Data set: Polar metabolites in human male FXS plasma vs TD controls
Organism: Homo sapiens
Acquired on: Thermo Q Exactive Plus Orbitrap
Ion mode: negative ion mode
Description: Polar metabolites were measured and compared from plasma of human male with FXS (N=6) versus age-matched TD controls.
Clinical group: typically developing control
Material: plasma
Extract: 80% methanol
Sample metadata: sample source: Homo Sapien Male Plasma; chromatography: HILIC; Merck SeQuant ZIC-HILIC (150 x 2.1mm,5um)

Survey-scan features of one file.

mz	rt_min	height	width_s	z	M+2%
387.254	1.99	9.0e4	21	-	-
465.286	1.99	8.8e4	6	-	-
475.307	1.99	6.9e4	6	-	-
195.138	2.01	6.8e5	14	-	-
507.370	2.01	6.1e5	16	-	-
255.125	2.01	5.5e5	9	-	-
183.067	2.01	3.0e5	7	-	-
133.059	2.01	2.4e5	7	-	-
185.154	2.01	1.9e5	10	-	-
239.105	2.01	1.8e5	7	-	-
243.100	2.01	1.6e5	10	-	-
241.084	2.01	1.5e5	8	-	-
234.064	2.01	1.3e5	6	-	-
871.592	2.01	1.3e5	6	-	-
479.338	2.01	7.8e5	14	1	-
673.479	2.01	1.7e5	17	-	-
497.349	2.01	1.6e5	14	1	-
506.357	2.01	1.4e5	11	-	-
523.364	2.01	1.4e5	18	-	-
415.216	2.01	1.3e5	7	-	-
521.349	2.01	1.2e5	14	-	-
487.328	2.01	1.2e5	10	-	-
397.223	2.01	8.6e4	9	-	-
217.017	2.03	5.2e5	17	-	-
187.133	2.03	5.1e5	11	-	-
172.062	2.03	4.7e5	13	-	-
213.022	2.03	3.9e5	9	-	-
116.024	2.03	3.5e5	13	-	-
96.055	2.03	3.2e5	14	-	-
214.073	2.03	3.1e5	10	-	-
256.101	2.03	3.0e5	8	-	-
761.547	2.03	2.8e5	11	-	-
363.254	2.03	2.6e5	11	-	-
152.046	2.03	2.4e5	7	-	-
319.264	2.03	2.1e5	11	-	-
313.120	2.04	6.2e5	10	1	-
616.471	2.04	3.1e5	21	1	-
512.269	2.04	2.1e5	8	-	-
481.281	2.04	1.8e5	10	-	-
615.460	2.04	1.1e5	11	-	-
